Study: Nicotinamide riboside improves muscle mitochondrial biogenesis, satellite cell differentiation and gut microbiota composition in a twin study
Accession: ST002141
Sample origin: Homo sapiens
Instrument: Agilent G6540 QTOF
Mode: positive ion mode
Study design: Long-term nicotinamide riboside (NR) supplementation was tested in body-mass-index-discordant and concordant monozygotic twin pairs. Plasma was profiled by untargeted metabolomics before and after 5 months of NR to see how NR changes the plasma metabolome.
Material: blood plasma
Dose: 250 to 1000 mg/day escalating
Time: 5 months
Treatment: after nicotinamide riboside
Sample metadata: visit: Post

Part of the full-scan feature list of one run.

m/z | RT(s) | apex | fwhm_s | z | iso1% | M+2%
188.071 | 261 | 1.1e5 | 4 | 1 | 13 | 1
243.053 | 261 | 1.5e4 | 3 | 1 | 14 | 10
159.092 | 261 | 8.3e3 | 4 | 1 | 14 | -
146.060 | 261 | 7.1e3 | 4 | 1 | 15 | -
409.187 | 261 | 3.7e3 | 3 | - | - | -
144.080 | 261 | 3.3e3 | 4 | - | - | -
118.065 | 261 | 2.6e3 | 4 | - | - | -
209.092 | 262 | 1.7e4 | 4 | 1 | 12 | -
192.066 | 262 | 2.6e3 | 4 | - | - | -
176.128 | 262 | 9.0e3 | 4 | 1 | 8 | -
130.086 | 265 | 7.5e3 | 4 | 1 | 9 | -
144.102 | 266 | 8.0e4 | 4 | 1 | 8 | 1
229.155 | 267 | 1.9e4 | 4 | 1 | 13 | 3
148.097 | 269 | 1.7e4 | 3 | 1 | 7 | -
195.123 | 269 | 2.7e3 | 45 | - | - | -
202.119 | 270 | 3.7e3 | 5 | 1 | 10 | -
248.150 | 271 | 1.7e4 | 4 | 1 | 13 | -
138.055 | 272 | 2.7e5 | 4 | 1 | 7 | 1
132.102 | 273 | 2.6e5 | 3 | 1 | 7 | 1
86.096 | 273 | 5.4e4 | 3 | 1 | 5 | -
144.982 | 275 | 5.5e3 | 51 | - | - | -
194.118 | 276 | 3.1e3 | 38 | - | - | -
122.081 | 278 | 2.5e3 | 7 | - | - | -
64.016 | 282 | 3.2e4 | 9 | - | - | -
226.952 | 283 | 9.3e4 | 6 | 1 | 3 | 1
362.926 | 283 | 1.8e4 | 6 | 1 | 7 | -
430.913 | 283 | 1.5e4 | 7 | 1 | 5 | 4
498.900 | 283 | 1.1e4 | 8 | 1 | 11 | 3
770.849 | 283 | 6.5e3 | 11 | 1 | 15 | 7
906.823 | 283 | 4.8e3 | 11 | - | - | -
90.977 | 284 | 7.7e4 | 6 | 1 | 1 | 1
158.964 | 284 | 3.4e4 | 6 | 1 | 3 | 1
294.939 | 284 | 1.3e4 | 6 | - | - | -
566.887 | 284 | 8.6e3 | 10 | 1 | 13 | 4
634.875 | 284 | 7.3e3 | 10 | 1 | 11 | -
282.120 | 284 | 3.3e3 | 4 | 1 | 23 | -
166.086 | 284 | 2.3e3 | 7 | 1 | 17 | -
702.861 | 284 | 6.7e3 | 11 | 1 | 18 | 8
838.836 | 285 | 6.1e3 | 11 | 1 | 15 | -
974.810 | 285 | 4.9e3 | 11 | - | - | -
105.042 | 286 | 4.7e3 | 9 | 1 | 10 | -
1110.784 | 286 | 4.1e3 | 11 | - | - | -
1178.772 | 286 | 3.6e3 | 10 | - | - | -
1246.759 | 287 | 4.0e3 | 10 | 1 | 21 | -
1450.721 | 287 | 3.0e3 | 9 | 1 | 30 | 15
1314.745 | 287 | 3.0e3 | 10 | 1 | 32 | -
1382.732 | 287 | 2.7e3 | 9 | - | - | -
1042.798 | 288 | 4.7e3 | 10 | - | - | -
1518.707 | 288 | 2.6e3 | 10 | - | - | -
150.059 | 293 | 1.1e4 | 3 | 1 | 8 | -
144.982 | 297 | 4.6e3 | 15 | 1 | 8 | 57
203.139 | 298 | 1.2e4 | 4 | 1 | 10 | -
212.999 | 302 | 7.8e3 | 4 | 1 | 8 | -
403.009 | 302 | 6.9e3 | 4 | 1 | 19 | -
178.086 | 302 | 4.4e3 | 3 | - | - | -
761.045 | 302 | 3.1e3 | 2 | - | - | -
593.017 | 302 | 2.5e3 | 3 | - | - | -
783.025 | 302 | 2.4e3 | 2 | 1 | 31 | -
438.378 | 306 | 2.4e3 | 123 | - | - | -
118.086 | 307 | 1.5e5 | 3 | 1 | 4 | -
72.081 | 307 | 3.5e4 | 3 | 1 | 5 | -
148.097 | 307 | 2.9e3 | 3 | - | - | -
162.112 | 308 | 4.4e6 | 4 | 1 | 7 | 1
184.094 | 308 | 2.0e4 | 3 | 1 | 9 | -
160.034 | 308 | 1.4e4 | 3 | - | - | -
323.217 | 308 | 7.4e3 | 2 | - | - | -
296.008 | 308 | 2.8e3 | 3 | - | - | -
116.071 | 309 | 5.0e5 | 3 | 1 | 5 | -
70.065 | 309 | 5.3e4 | 4 | 1 | 4 | -
138.052 | 309 | 7.4e3 | 4 | 1 | 5 | -
158.964 | 309 | 2.9e3 | 5 | - | - | -
130.087 | 313 | 4.4e3 | 3 | - | - | -
229.155 | 314 | 1.0e4 | 6 | 1 | 17 | -
182.081 | 320 | 1.2e5 | 3 | 1 | 10 | 1
204.062 | 320 | 4.0e4 | 2 | - | - | -
136.076 | 320 | 9.0e3 | 3 | 1 | 9 | -
220.037 | 320 | 7.0e3 | 3 | - | - | -
226.045 | 320 | 3.6e3 | 4 | - | - | -
430.161 | 320 | 3.6e3 | 17 | - | - | -
165.055 | 320 | 1.2e4 | 3 | 1 | 12 | -
276.146 | 323 | 2.4e3 | 4 | - | - | -
198.097 | 324 | 1.0e4 | 14 | - | - | -
144.102 | 324 | 5.3e3 | 2 | - | - | -
383.116 | 325 | 1.4e5 | 13 | 1 | 14 | 4
360.323 | 325 | 9.9e3 | 18 | - | - | -
194.118 | 326 | 5.5e3 | 337 | - | - | -
122.081 | 329 | 8.5e4 | 23 | - | - | -
173.092 | 329 | 4.3e3 | 4 | - | - | -
221.026 | 330 | 2.5e3 | 15 | - | - | -
219.027 | 331 | 2.4e4 | 15 | - | - | -
203.053 | 331 | 4.0e5 | 12 | 1 | 7 | 1
180.087 | 331 | 2.8e3 | 13 | - | - | -
391.101 | 331 | 2.7e3 | 12 | 1 | 19 | -
141.066 | 332 | 1.7e4 | 3 | 1 | 8 | -
361.327 | 332 | 2.4e3 | 18 | 1 | 15 | -
169.986 | 335 | 4.3e3 | 4 | - | - | -
126.022 | 335 | 8.8e3 | 3 | - | - | -
523.047 | 335 | 4.6e3 | 2 | - | - | -
398.032 | 335 | 3.3e3 | 2 | - | - | -
420.014 | 335 | 2.6e3 | 3 | - | - | -
104.070 | 336 | 1.0e4 | 4 | - | - | -
212.104 | 336 | 2.6e3 | 2 | - | - | -
226.951 | 340 | 4.5e3 | 2 | - | - | -
224.128 | 340 | 1.0e4 | 4 | 1 | 13 | -
217.155 | 340 | 2.4e3 | 3 | - | - | -
277.090 | 341 | 2.3e3 | 3 | - | - | -
122.081 | 342 | 1.3e5 | 5 | - | - | -
104.071 | 343 | 8.4e3 | 5 | - | - | -
124.086 | 343 | 2.3e3 | 20 | - | - | -
123.084 | 345 | 6.7e3 | 5 | - | - | -
132.077 | 347 | 7.1e5 | 3 | 1 | 5 | 1
263.147 | 347 | 7.5e4 | 2 | 1 | 11 | -
154.059 | 347 | 1.1e4 | 3 | - | - | -
285.129 | 347 | 7.5e3 | 2 | - | - | -
195.123 | 349 | 4.2e3 | 64 | - | - | -
212.103 | 350 | 3.8e3 | 2 | - | - | -
90.055 | 351 | 8.2e4 | 2 | 1 | 4 | -
122.081 | 351 | 8.1e4 | 5 | 1 | 5 | -
217.130 | 351 | 7.4e3 | 2 | 1 | 9 | -
189.123 | 351 | 6.2e3 | 2 | - | - | -
104.071 | 351 | 5.0e3 | 5 | - | - | -
151.096 | 351 | 2.9e3 | 38 | - | - | -
129.066 | 354 | 1.2e5 | 3 | 1 | 7 | 1
83.060 | 354 | 4.2e3 | 3 | - | - | -
118.061 | 354 | 1.4e4 | 3 | 1 | 5 | -
147.113 | 356 | 2.6e3 | 4 | - | - | -
120.065 | 359 | 8.2e4 | 3 | - | - | -
74.060 | 359 | 1.1e4 | 3 | - | - | -
102.054 | 359 | 7.0e3 | 3 | - | - | -
171.076 | 359 | 3.9e3 | 17 | - | - | -
175.108 | 361 | 1.3e4 | 3 | - | - | -
134.081 | 365 | 5.1e3 | 3 | - | - | -
76.039 | 367 | 7.9e3 | 3 | - | - | -
367.149 | 367 | 2.4e3 | 2 | 1 | 20 | -
269.124 | 370 | 3.1e3 | 3 | - | - | -
391.284 | 375 | 2.4e3 | 31 | 1 | 32 | -
166.054 | 376 | 2.9e3 | 3 | - | - | -
185.032 | 378 | 5.8e3 | 3 | - | - | -
101.070 | 378 | 5.0e3 | 4 | - | - | -
315.127 | 378 | 3.1e3 | 3 | - | - | -
365.106 | 378 | 2.8e3 | 4 | - | - | -
342.063 | 378 | 2.5e3 | 3 | - | - | -
229.119 | 378 | 2.3e3 | 7 | - | - | -
147.077 | 379 | 6.7e5 | 3 | 1 | 6 | 1
130.050 | 379 | 1.6e5 | 3 | 1 | 5 | 1
169.058 | 379 | 2.6e4 | 3 | 1 | 7 | -
84.044 | 379 | 8.2e3 | 4 | 1 | 5 | -
410.050 | 379 | 2.7e3 | 4 | 1 | 29 | -
191.041 | 380 | 3.2e3 | 5 | - | - | -
106.050 | 381 | 5.4e3 | 3 | - | - | -
122.081 | 382 | 1.8e4 | 38 | 1 | 7 | -
188.176 | 383 | 4.0e3 | 2 | 1 | 18 | -
190.119 | 383 | 2.5e3 | 3 | - | - | -
258.111 | 384 | 4.7e4 | 3 | 1 | 9 | 2
133.061 | 385 | 2.8e4 | 3 | 1 | 4 | -
715.008 | 385 | 3.2e3 | 13 | 1 | 35 | -
479.071 | 385 | 2.8e3 | 3 | - | - | -
87.055 | 385 | 2.3e3 | 2 | - | - | -
478.062 | 385 | 2.3e3 | 2 | - | - | -
315.080 | 386 | 1.6e4 | 6 | - | - | -
293.099 | 386 | 1.7e5 | 5 | 1 | 11 | 2
692.020 | 386 | 1.0e4 | 7 | - | - | -
160.061 | 386 | 3.9e3 | 4 | - | - | -
691.021 | 386 | 3.5e3 | 7 | - | - | -
347.017 | 387 | 3.4e4 | 9 | 1 | 17 | 4
693.026 | 387 | 1.3e4 | 8 | 1 | 29 | 10
1038.029 | 387 | 8.5e3 | 6 | 1 | 80 | 32
147.113 | 387 | 5.9e3 | 5 | 1 | 14 | -
1037.027 | 387 | 4.9e3 | 6 | - | - | -
346.010 | 387 | 1.3e4 | 9 | - | - | -
124.087 | 389 | 8.9e3 | 5 | 1 | 8 | -
170.093 | 389 | 1.2e5 | 5 | 1 | 9 | 1
714.002 | 390 | 2.4e3 | 14 | - | - | -
148.061 | 392 | 1.8e4 | 3 | 1 | 6 | -
176.103 | 393 | 1.2e5 | 2 | 1 | 6 | 1
159.076 | 393 | 2.6e4 | 2 | 1 | 8 | -
522.111 | 393 | 4.4e3 | 2 | 1 | 22 | -
264.119 | 394 | 3.0e3 | 2 | - | - | -
203.151 | 395 | 2.3e4 | 3 | 1 | 12 | -
353.134 | 395 | 4.3e3 | 3 | 1 | 19 | -
368.999 | 396 | 3.9e3 | 20 | - | - | -
217.083 | 404 | 8.4e3 | 4 | 1 | 9 | -
175.144 | 412 | 8.0e3 | 3 | 1 | 10 | -
189.160 | 417 | 9.4e3 | 4 | 1 | 10 | -
110.071 | 419 | 1.2e4 | 5 | - | - | -
178.059 | 419 | 5.1e3 | 4 | 1 | 10 | -
156.077 | 419 | 2.2e5 | 5 | 1 | 7 | 1
161.129 | 420 | 3.5e4 | 3 | 1 | 9 | -
189.134 | 421 | 5.2e3 | 4 | 1 | 7 | -
170.093 | 424 | 2.1e5 | 4 | 1 | 9 | 1
175.119 | 429 | 1.3e5 | 3 | 1 | 8 | -
197.101 | 429 | 3.1e3 | 3 | - | - | -
147.113 | 438 | 1.2e5 | 2 | 1 | 6 | -
130.086 | 438 | 1.6e4 | 3 | 1 | 9 | -
133.097 | 441 | 3.3e4 | 3 | 1 | 7 | -
116.071 | 441 | 9.4e3 | 3 | 1 | 8 | -
115.086 | 441 | 4.5e3 | 3 | - | - | -
151.035 | 456 | 5.9e3 | 5 | 1 | 15 | 20
349.018 | 461 | 8.7e3 | 3 | - | - | -
351.014 | 461 | 3.1e3 | 4 | - | - | -
